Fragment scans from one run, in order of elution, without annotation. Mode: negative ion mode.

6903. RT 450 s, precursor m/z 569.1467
strong (>30%): 569.1472 322.0453
medium (5-30%): 243.0279 78.9601 325.0302 348.0589 526.1385
weak (<5%): 96.9688 210.9970 229.0130 323.0269 279.0298 290.0891 326.0341 327.0294 344.0752 551.1200 551.1497

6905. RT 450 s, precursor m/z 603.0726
strong (>30%): 380.0108 603.0696
medium (5-30%): 282.0328 158.9282 362.0031 381.9883 290.0843
weak (<5%): 96.9729 402.9899 176.9377 384.9876 400.0054

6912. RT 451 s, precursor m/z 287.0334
strong (>30%): 78.9601
medium (5-30%): 96.9674 136.9643 108.0457 41.9997 165.0677 179.0449 74.0242 100.0016 109.0368 138.9779 211.0093

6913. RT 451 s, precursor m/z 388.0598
strong (>30%): 96.9577
medium (5-30%): 290.0868 87.0078 78.9576 95.9737 170.0439
weak (<5%): 59.0126 83.0126 142.0476 165.0605

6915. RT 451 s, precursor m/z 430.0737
strong (>30%): 138.9828 78.9601
medium (5-30%): 96.9688 211.0052 290.0820 87.0091 229.0088
weak (<5%): 59.0136 142.0526 158.9212 259.0193 261.0223 382.9970

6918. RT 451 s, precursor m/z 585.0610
strong (>30%): 323.0270
medium (5-30%): 565.0450 380.0110 361.9952 282.0376 585.0560 158.9247 78.9589 241.0147 473.0329
weak (<5%): 320.9821 171.9844 384.9767 176.9415 280.0212 284.0091 210.9971 96.9716

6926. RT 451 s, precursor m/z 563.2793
strong (>30%): 323.0295 384.9739 402.9957 96.9688
medium (5-30%): 78.9589 158.9265 305.0163 238.9967 272.9606 403.9920 111.0206 208.9833 241.0169 338.9832 485.0948 148.9659 174.9844 176.9322 272.9745 273.0279 290.9682 300.0550

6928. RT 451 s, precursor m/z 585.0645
strong (>30%): 323.0245
medium (5-30%): 565.0417 380.0137 241.0147
weak (<5%): 282.0399 384.9877 362.0059 78.9601 158.9194 585.0627 320.9796 324.0253

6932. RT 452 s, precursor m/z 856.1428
strong (>30%): 565.0383 323.0270 727.1056
medium (5-30%): 485.0762 259.0171 402.9985
weak (<5%): 403.0634 728.1025 812.1501 324.0253 380.0164 402.9900 485.1102 532.1052 566.0408 614.1346 734.0445

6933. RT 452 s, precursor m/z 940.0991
strong (>30%): 940.0859
medium (5-30%): 611.0428
weak (<5%): 384.9795 727.0905 565.0617 565.0283 634.0584 805.0380 856.1213 922.0527 937.1370

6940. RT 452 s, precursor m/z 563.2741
strong (>30%): 323.0215 402.9866 384.9789 96.9714 158.9210
medium (5-30%): 78.9588 464.9441 208.9891 272.9579 282.0396 176.9282 220.9890 238.8834 238.9942 241.0056 305.0183 318.9583 324.0198 385.9720 465.9596 111.0205 256.8976

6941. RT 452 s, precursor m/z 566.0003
strong (>30%): 324.0274 323.0240
medium (5-30%): 241.0099 385.9831
weak (<5%): 78.9588 384.9789 242.0123 96.9700 320.9792 210.9988

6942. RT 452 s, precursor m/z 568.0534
strong (>30%): 324.0274 323.0240 566.0400
medium (5-30%): 568.0509 325.0273 326.0337 78.9613 96.9687 241.0099 242.0144 320.9792
weak (<5%): 385.9803 384.9899 243.0123 387.9843 211.0008

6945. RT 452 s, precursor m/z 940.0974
strong (>30%): 940.0845
medium (5-30%): 727.0932
weak (<5%): 611.0489 323.0291 485.0662 565.0375 402.9951 728.1014 922.0470 259.0144 384.9734 403.0543 565.0642 324.0249 612.0497 805.0209 922.0982 937.1227

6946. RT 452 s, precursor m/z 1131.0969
strong (>30%): 565.0408 1131.0986
medium (5-30%): 969.0357 940.0715 727.0894
weak (<5%): 402.9866 566.0433 889.0585 941.0756 727.0401

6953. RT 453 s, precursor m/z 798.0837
strong (>30%): 565.0408
medium (5-30%): 587.0178 323.0215 566.0600
weak (<5%): 666.9904 588.0191

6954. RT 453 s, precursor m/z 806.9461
strong (>30%): 402.9922
weak (<5%): 482.9641 403.9857

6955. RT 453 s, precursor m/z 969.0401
strong (>30%): 565.0442 402.9866
medium (5-30%): 969.0488 806.9755
weak (<5%): 482.9548 566.0400 323.0164

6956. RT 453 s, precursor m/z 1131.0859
strong (>30%): 565.0475 1131.0939
medium (5-30%): 969.0401
weak (<5%): 727.0932 402.9979 889.0585 566.0466

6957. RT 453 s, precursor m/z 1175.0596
strong (>30%): 1175.0508 565.0576
medium (5-30%): 933.0280 1012.9794
weak (<5%): 1013.0331 1131.0845 1013.0107 1131.0514 566.0466 934.0368 1171.3545 323.0240 402.9810 770.9905 889.0711 964.0862 969.0007 969.0357 1012.9348 274.8951 563.2453 688.9673

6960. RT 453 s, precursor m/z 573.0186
strong (>30%): 158.9249 111.0193 78.9590
medium (5-30%): 272.9609 305.0191 384.9854 402.9876 323.0324
weak (<5%): 96.9689 176.9342 192.9885 211.0014 290.9637 174.9790 461.0058

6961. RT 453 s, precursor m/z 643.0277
strong (>30%): 382.9974 323.0274 625.0126
medium (5-30%): 607.0002 588.9887 401.0155 318.9868 384.9826 364.9799 402.9989 444.9529 158.9285 464.9392 480.9695
weak (<5%): 238.8906 272.9679 290.9661 305.0093 318.8462 320.9774 384.0100 402.0066

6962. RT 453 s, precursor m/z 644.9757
strong (>30%): 402.9904 482.9591 320.9724 547.0314
medium (5-30%): 384.9882 158.9267 323.0248 382.9892 565.0523
weak (<5%): 305.0093 627.0200 78.9590 111.0237 176.9305 238.8927 241.0128 400.9480 400.9987 464.9422 464.9786 483.9633 591.0126

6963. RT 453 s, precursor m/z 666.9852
strong (>30%): 424.9769 320.9800 402.9904
medium (5-30%): 342.9611 645.0036 158.9249 482.9653 504.9336 305.0044 305.0191 323.0072 323.0324 384.9689 547.0479 572.0312
weak (<5%): 111.0148 272.9563 312.9375 384.9992 385.9951 406.9492 422.9054

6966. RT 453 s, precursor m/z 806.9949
strong (>30%): 402.9904
weak (<5%): 482.9561 404.0009 709.0034

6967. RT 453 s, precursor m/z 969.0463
strong (>30%): 565.0423 402.9961
medium (5-30%): 807.0016 806.9736 566.0414

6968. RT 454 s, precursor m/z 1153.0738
strong (>30%): 1153.0731
medium (5-30%): 565.0423 911.0656 991.0233
weak (<5%): 402.9961 666.9885 323.0324 829.0363 566.0447 748.9944 829.0120 587.0295 829.0687 912.0710 969.0426 992.0674 1149.4211 1149.4735

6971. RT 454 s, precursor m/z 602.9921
strong (>30%): 380.0141 158.9249 384.9799
medium (5-30%): 282.0403 402.9933 362.0009 298.0360 359.9933 280.0215 176.9342 381.9751 272.9586 323.0349 78.9590 560.0000 96.9717 111.0208 262.0133
weak (<5%): 274.9587 300.0407 386.9758 399.9948

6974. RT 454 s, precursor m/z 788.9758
strong (>30%): 788.9772 464.9392
medium (5-30%): 384.9716 691.0029 402.9961 482.9530 629.0519
weak (<5%): 544.9531 629.0765 667.0066 691.0509 708.9996 158.9285 238.8797 323.0299 424.9595 447.9991 465.9426 504.9273 565.0356 629.0166 657.9614

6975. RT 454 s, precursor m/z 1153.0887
strong (>30%): 565.0389 911.0868 991.0012
medium (5-30%): 666.9885 828.9918 912.0583 566.0247 748.9944 992.0497 323.0248 464.9604 667.0139 788.9693 789.0167 828.9554 829.0606 992.0188 1149.4402
weak (<5%): 384.9689 402.9961 424.9566 564.9855

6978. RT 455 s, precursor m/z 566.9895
strong (>30%): 325.0301 323.0243
medium (5-30%): 324.0302 78.9588 386.9917 241.0124
weak (<5%): 384.9792 243.0169 96.9701 405.0035 320.9719 211.0051

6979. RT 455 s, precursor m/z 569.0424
strong (>30%): 325.0301 323.0243 567.0372
medium (5-30%): 324.0277 327.0319 326.0264 241.0102 402.9983 78.9601 386.9779 384.9848 565.0380 243.0191 320.9795 96.9715
weak (<5%): 210.9969 388.9845 322.9890 242.0103 349.0215 385.9862 80.9629

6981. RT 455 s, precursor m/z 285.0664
strong (>30%): 96.0150 58.0343
medium (5-30%): 128.0293 128.0404 171.0016

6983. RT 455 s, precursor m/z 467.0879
strong (>30%): 304.0598 210.0306 272.0860 78.9576 96.9674 179.0466 128.0357 143.0474 158.9264 162.0236 192.0134 197.0539
medium (5-30%): 160.0053 160.9255 169.0577 175.0233 185.0278 105.9961 175.9988 197.0697 210.0795 254.0679

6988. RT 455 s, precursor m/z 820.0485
strong (>30%): 604.0430 384.9848 688.9644
medium (5-30%): 706.9869 298.0283 402.9898 280.0258 323.0243 359.9767 605.0622
weak (<5%): 158.9282 272.9674 380.0053 587.0286 300.0426 305.0137 586.0451 605.0864 689.9679

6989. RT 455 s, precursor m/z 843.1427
strong (>30%): 421.0631 210.0245
medium (5-30%): 289.9885 501.0220 632.0994 688.9754 403.0518 604.0568 632.1171 706.9907
weak (<5%): 78.9576 176.9209 176.9339 387.9598 403.0688 422.0642 499.4915 565.0247 604.0879 614.0751 688.9312 711.9385

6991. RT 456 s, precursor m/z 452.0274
strong (>30%): 158.9229 78.9614 300.0500 380.0164 282.0376
medium (5-30%): 96.9729 362.0005 230.9393 260.9519 150.9809 176.9284 241.0103 264.0298
weak (<5%): 180.9753 185.0565 212.9241 218.9283 246.0139 282.0682 283.0461 299.1186 300.0793

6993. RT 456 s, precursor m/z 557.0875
strong (>30%): 346.0512
medium (5-30%): 464.9538 384.9822 78.9626 158.9212
weak (<5%): 96.9660 176.9340 272.9513 300.0525 344.9699 347.0530 425.9908 210.9909 211.0032 220.8891 238.8903 272.9652 290.9729 316.1143 323.0194 324.0253 378.1260

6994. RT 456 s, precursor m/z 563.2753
strong (>30%): 323.0245 384.9794 241.0125 402.9984 338.9934 464.9508
medium (5-30%): 96.9688 158.9283 78.9601 238.8903 176.9340 272.9513 482.9648 238.9967 385.9753 111.0191 305.0089 321.0526 324.0278 403.9920 174.9788 211.0011

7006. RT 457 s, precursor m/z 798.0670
strong (>30%): 565.0378 587.0215
medium (5-30%): 323.0267 566.0369
weak (<5%): 666.9907 798.0555 588.0194

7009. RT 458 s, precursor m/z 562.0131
strong (>30%): 241.0123 338.9932 402.9896 96.9687 323.0242 320.0309
medium (5-30%): 78.9588 196.0925 213.1269 238.8857 300.0449 384.9846 482.9612 145.1033 158.9175 158.9281 257.1140 384.9598 464.9413 111.0161 145.0880 176.9320

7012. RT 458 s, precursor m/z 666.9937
strong (>30%): 323.0292 667.0016 424.9760 402.9896
medium (5-30%): 300.0522 342.9474 504.9136 280.0327 320.9717 346.0483 384.9846 384.9956
weak (<5%): 78.9551 192.9861 199.0035 298.0306 305.0135 306.0672 322.0098 325.0274 343.0280 343.9838

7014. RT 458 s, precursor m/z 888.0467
strong (>30%): 565.0444 835.2646
medium (5-30%): 587.0146 566.0502 290.0865 323.0191 402.9896 667.0052 677.0989 726.0255 836.3208
weak (<5%): 384.9763 425.9962 538.0462 540.0493 544.9683 545.9824 546.0087 564.0328 587.0521 677.0258 677.0660

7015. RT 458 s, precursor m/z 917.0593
strong (>30%): 917.0536
medium (5-30%): 611.0319
weak (<5%): 158.9193 287.0051 384.9846 565.0278 565.0478 673.0064 803.9173 835.2646 835.3012 914.2177 663.9640 672.9846 726.9193 832.6312 836.2761 898.9995 899.0331 899.0584 914.1582

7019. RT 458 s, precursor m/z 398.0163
strong (>30%): 96.9632 300.0450
medium (5-30%): 78.9576 113.0193 79.9546 142.0542 174.9322 176.8778 176.8984 176.9208 178.8831 241.0014 310.0280

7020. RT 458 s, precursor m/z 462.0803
strong (>30%): 241.0123 78.9576 300.0401 171.0071 323.0217
medium (5-30%): 96.9701 229.0086 282.0280 282.0468 96.9577 158.9264 180.9903 210.9949 240.9207 259.0146 312.9419 342.0477 361.0545 444.0900 198.9164 216.9099 259.0327

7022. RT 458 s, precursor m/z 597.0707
strong (>30%): 323.0268 300.0474
medium (5-30%): 96.9729 273.0301 346.0641 78.9613 402.9954 462.0856 465.9873 503.0936 503.1440 579.0282 597.0768

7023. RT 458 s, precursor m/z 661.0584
strong (>30%): 643.0697 300.0474 643.0376 439.9807 540.0462 625.0290 661.0491 323.0369 323.9998 540.0658
medium (5-30%): 273.0301 328.0363 342.0035 346.0432 346.0614 360.0033 426.0050 448.0043 503.1251 545.0669 597.0665

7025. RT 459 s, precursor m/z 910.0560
strong (>30%): 835.2770 910.0548
medium (5-30%): 290.0794 836.2845 565.0345 587.0284 688.9568 540.0364 688.9273 836.3129
weak (<5%): 161.0485 300.0377 420.8238 444.9017 565.0546 665.9171 666.9836 686.7936 688.9974 689.0048 707.0129 749.0200

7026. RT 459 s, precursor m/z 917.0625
strong (>30%): 917.0752
medium (5-30%): 611.0320
weak (<5%): 305.0185 835.2567 835.2729 835.2974 899.0544 914.2009 330.0805 384.9681 560.8839 610.9834 626.1501 663.9858 672.9957 688.9753 737.2300 785.8017 803.9374 803.9613 805.0533 819.0598

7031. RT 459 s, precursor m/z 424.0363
strong (>30%): 78.9588 96.9687
medium (5-30%): 253.0409 138.9778 150.9843 111.0191 160.0052 210.9949 225.0516 388.0068 143.0440 178.8849 179.8824 181.0622 192.9959 196.0177 197.0638 209.0562 312.9468 323.0293 406.0107
weak (<5%): 74.0265

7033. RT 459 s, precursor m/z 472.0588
strong (>30%): 300.0474
medium (5-30%): 78.9588 96.9674
weak (<5%): 156.9381 199.0016 282.0303 158.9282 211.0071 250.9064 272.9534 299.1135 301.0535 341.9983 407.9951 408.0206 435.9872

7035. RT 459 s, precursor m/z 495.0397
strong (>30%): 323.0243
medium (5-30%): 78.9563 96.9715
weak (<5%): 210.9989 324.0276 364.9792 382.9829 383.9928 96.9604 111.0191 253.0521 272.0905 280.0046 280.0328 458.9587

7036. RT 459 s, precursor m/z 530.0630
strong (>30%): 300.0474
medium (5-30%): 96.9687 78.9626 323.0243 229.0108
weak (<5%): 301.0486 211.0010 282.0374

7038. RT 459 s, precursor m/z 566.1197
strong (>30%): 324.0302 323.0293
medium (5-30%): 385.9861 78.9576 325.0326 306.0722
weak (<5%): 96.9701 384.9847 241.0079 403.9973 304.0573 320.9769 242.0146 211.0010 403.0010 158.9229 280.0187

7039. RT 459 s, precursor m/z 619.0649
strong (>30%): 324.0352 323.0243 566.0604
medium (5-30%): 566.0103 78.9588 306.0796 384.9930 385.9834 619.0643 211.0051 320.9794 402.9897 241.0101 272.9534 304.0646 325.0300 403.9889 405.0006 567.0370 96.9743 158.9229 212.0023

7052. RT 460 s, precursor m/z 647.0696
strong (>30%): 323.0218 300.0475
medium (5-30%): 346.0458
weak (<5%): 324.0252 78.9601 96.9674 211.0031

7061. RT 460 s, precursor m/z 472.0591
strong (>30%): 300.0451
medium (5-30%): 78.9576 96.9688 128.0373 146.0459
weak (<5%): 463.1465 199.0036 243.0541 243.0694 282.0351 323.9872 342.0062 446.1326 463.1859 146.0578 156.9311 301.0389 301.0511 302.0491 316.0992 323.0395 343.1167

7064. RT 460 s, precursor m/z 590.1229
strong (>30%): 300.0451
medium (5-30%): 271.0486 346.0458 96.9701 558.0590
weak (<5%): 78.9564 199.0056 323.0193 426.0022 115.0073 289.0537 289.0633 301.0487 304.0574 444.0250 554.0001 554.0233

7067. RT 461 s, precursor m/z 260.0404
strong (>30%): 85.0347 100.0452 126.0623 42.0024 71.0161 132.0350 154.0576 42.0388 78.9651 88.0397
medium (5-30%): 67.0196 72.0488 85.0257 110.0604 114.9968 145.0950 154.0646 172.0618

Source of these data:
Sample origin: Homo sapiens
Instrument: ABI Sciex 6600 TripleTOF
Study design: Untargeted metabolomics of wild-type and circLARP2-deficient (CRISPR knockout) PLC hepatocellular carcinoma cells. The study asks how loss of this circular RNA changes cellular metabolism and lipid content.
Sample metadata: genotype: circLARP2 knockout; strain: PLC/PRF/5 (PLC) hepatocellular carcinoma cell line; material: Cultured cells; chromatography: HILIC; ACQUITY UPLC BEH Amide (100 x 2.1mm,1.7um)
Project: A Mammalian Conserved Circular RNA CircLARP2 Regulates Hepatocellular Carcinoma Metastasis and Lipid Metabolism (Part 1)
